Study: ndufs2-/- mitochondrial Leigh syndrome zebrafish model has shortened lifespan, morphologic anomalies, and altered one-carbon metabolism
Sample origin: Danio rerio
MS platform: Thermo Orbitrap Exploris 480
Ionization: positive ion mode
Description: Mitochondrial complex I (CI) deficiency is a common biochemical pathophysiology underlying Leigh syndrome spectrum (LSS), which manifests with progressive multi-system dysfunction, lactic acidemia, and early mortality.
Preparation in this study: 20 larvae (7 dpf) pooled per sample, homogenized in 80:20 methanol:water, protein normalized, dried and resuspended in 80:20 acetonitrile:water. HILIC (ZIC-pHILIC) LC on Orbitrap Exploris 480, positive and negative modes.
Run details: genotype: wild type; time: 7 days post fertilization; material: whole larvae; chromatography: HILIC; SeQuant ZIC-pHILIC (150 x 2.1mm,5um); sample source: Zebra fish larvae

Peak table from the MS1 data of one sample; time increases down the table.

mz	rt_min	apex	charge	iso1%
656.345	4.69	1.5e5	-	-
446.262	4.69	1.4e5	-	-
291.085	4.69	1.1e5	-	-
469.278	4.69	8.7e4	-	-
238.094	4.72	9.3e5	1	21
335.053	4.72	2.1e5	-	-
389.240	4.72	1.7e5	-	-
430.267	4.72	1.7e5	1	28
541.266	4.72	1.3e5	-	-
337.057	4.72	1.2e5	-	-
207.075	4.72	1.2e5	-	-
506.765	4.72	1.1e5	2	66
501.304	4.72	9.8e4	-	-
311.182	4.72	9.2e4	-	-
508.296	4.72	8.7e4	2	61
402.031	4.72	8.2e4	-	-
237.124	4.74	4.6e5	1	14
319.079	4.74	3.1e5	-	-
139.050	4.74	2.5e5	-	-
735.091	4.74	1.7e5	-	-
719.117	4.74	1.4e5	-	-
121.040	4.74	1.0e5	-	-
778.385	4.74	9.2e4	-	-
192.088	4.74	8.2e4	-	-
230.141	4.74	7.4e4	-	-
737.089	4.74	7.4e4	-	-
175.002	4.76	1.2e6	-	-
237.075	4.76	1.2e6	-	-
254.089	4.76	7.2e5	1	11
195.099	4.76	5.9e5	-	-
629.147	4.76	5.5e5	1	26
279.086	4.76	5.4e5	1	15
236.081	4.76	4.1e5	-	-
280.093	4.76	2.5e5	-	-
278.093	4.76	1.8e5	-	-
236.086	4.76	1.5e5	-	-
311.147	4.76	1.4e5	-	-
170.118	4.76	1.4e5	-	-
417.247	4.76	1.2e5	-	-
338.172	4.76	1.2e5	-	-
